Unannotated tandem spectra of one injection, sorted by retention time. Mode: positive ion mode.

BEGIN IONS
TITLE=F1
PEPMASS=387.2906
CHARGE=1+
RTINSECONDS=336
93.0706 30
95.0862 51
101.0603 65
105.0704 36
107.0861 36
109.1019 31
119.0860 61
121.1017 100
133.1017 31
145.1016 41
147.1172 69
159.1172 49
161.1329 83
173.1329 34
227.1798 45
268.2189 44
269.2255 31
369.2802 30
END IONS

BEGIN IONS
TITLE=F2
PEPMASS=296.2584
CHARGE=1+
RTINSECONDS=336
55.0550 12
57.0706 100
67.0549 37
69.0705 20
79.0547 10
81.0704 38
83.0860 16
93.0703 22
95.0859 35
97.1015 9
107.0859 18
109.1015 41
119.0857 16
121.1013 22
127.1119 48
135.1168 20
149.1325 9
169.1221 25
END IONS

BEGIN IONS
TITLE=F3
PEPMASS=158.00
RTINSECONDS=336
55.9351 8
74.9381 20
76.9335 11
78.9976 18
92.9485 7
94.9439 3
97.0080 31
102.0917 7
106.9922 94
115.9643 56
116.9608 3
117.9597 35
125.0026 100
128.9508 10
130.0079 2
133.9747 9
135.9454 4
135.9700 6
END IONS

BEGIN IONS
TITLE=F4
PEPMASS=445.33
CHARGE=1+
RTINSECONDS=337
81.0704 39
95.0859 40
107.0858 56
109.1015 50
119.0856 40
121.1014 44
123.1170 45
127.1118 37
133.1011 40
135.1169 49
145.1010 33
147.1168 100
159.1167 42
161.1324 35
173.1324 35
215.1795 41
221.1535 30
323.2362 33
END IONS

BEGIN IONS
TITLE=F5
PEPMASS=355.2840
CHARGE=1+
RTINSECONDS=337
63.9522 31
67.0548 56
69.0705 45
81.0704 96
83.0860 42
93.0702 29
95.0859 100
97.1014 30
107.0857 30
109.1014 66
121.1013 47
123.1169 40
133.1012 30
135.1167 34
147.1169 26
149.1324 25
161.1324 27
245.2263 29
END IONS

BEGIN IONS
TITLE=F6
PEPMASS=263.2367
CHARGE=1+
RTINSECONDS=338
57.0705 18
67.0548 62
69.0704 20
79.0547 15
81.0703 100
83.0860 20
93.0703 21
95.0859 99
107.0858 16
109.1014 68
119.0857 15
121.1013 24
123.1168 26
133.1012 19
135.1168 15
147.1167 17
245.2261 26
263.2365 21
END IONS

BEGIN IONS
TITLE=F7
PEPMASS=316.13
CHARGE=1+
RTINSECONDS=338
161.0596 16
162.0629 3
181.0493 100
182.0527 15
END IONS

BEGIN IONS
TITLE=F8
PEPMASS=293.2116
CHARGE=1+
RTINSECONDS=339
67.0550 50
69.0706 29
71.0863 100
79.0549 27
81.0705 59
91.0550 44
93.0705 49
95.0861 58
99.0810 49
105.0704 38
107.0860 47
109.1016 30
119.0859 37
121.1016 25
133.1015 41
151.1120 59
161.0963 46
177.1277 85
END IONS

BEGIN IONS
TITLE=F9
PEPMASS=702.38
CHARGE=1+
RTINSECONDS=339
185.0410 2
347.0962 7
539.3201 100
540.3234 49
541.3271 6
702.3762 55
END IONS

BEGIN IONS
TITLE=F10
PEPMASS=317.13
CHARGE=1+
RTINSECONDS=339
161.0600 15
162.0633 18
163.0656 3
181.0499 91
182.0532 100
183.0548 22
END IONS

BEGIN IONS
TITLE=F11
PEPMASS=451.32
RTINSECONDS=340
64.0172 18
67.0549 35
69.0706 21
81.0704 61
83.0861 20
93.0704 20
95.0860 58
107.0859 39
109.1015 100
119.0858 25
121.0650 28
121.1015 21
133.1012 18
135.0806 25
135.1170 29
137.1326 20
175.1481 19
259.1693 19
END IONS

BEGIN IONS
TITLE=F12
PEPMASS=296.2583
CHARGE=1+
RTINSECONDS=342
57.0706 100
67.0548 37
69.0705 18
71.0861 99
81.0704 62
83.0859 11
93.0702 21
95.0859 31
97.1015 10
107.0860 11
109.1014 19
121.1011 34
123.0806 17
123.1169 23
139.1117 11
141.1273 42
169.1587 12
183.1380 34
END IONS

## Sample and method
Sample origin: Euphorbiaceae
Acquired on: Q-Exactive Plus
Preparation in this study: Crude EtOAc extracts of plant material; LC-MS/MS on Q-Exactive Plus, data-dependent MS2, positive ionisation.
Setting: New Caledonia
Extract: ethyl acetate
Method: Q-Exactive Plus, ddMS2, positive mode
Material: plant crude extract
Title: New Caledonian Euphorbiaceae part2
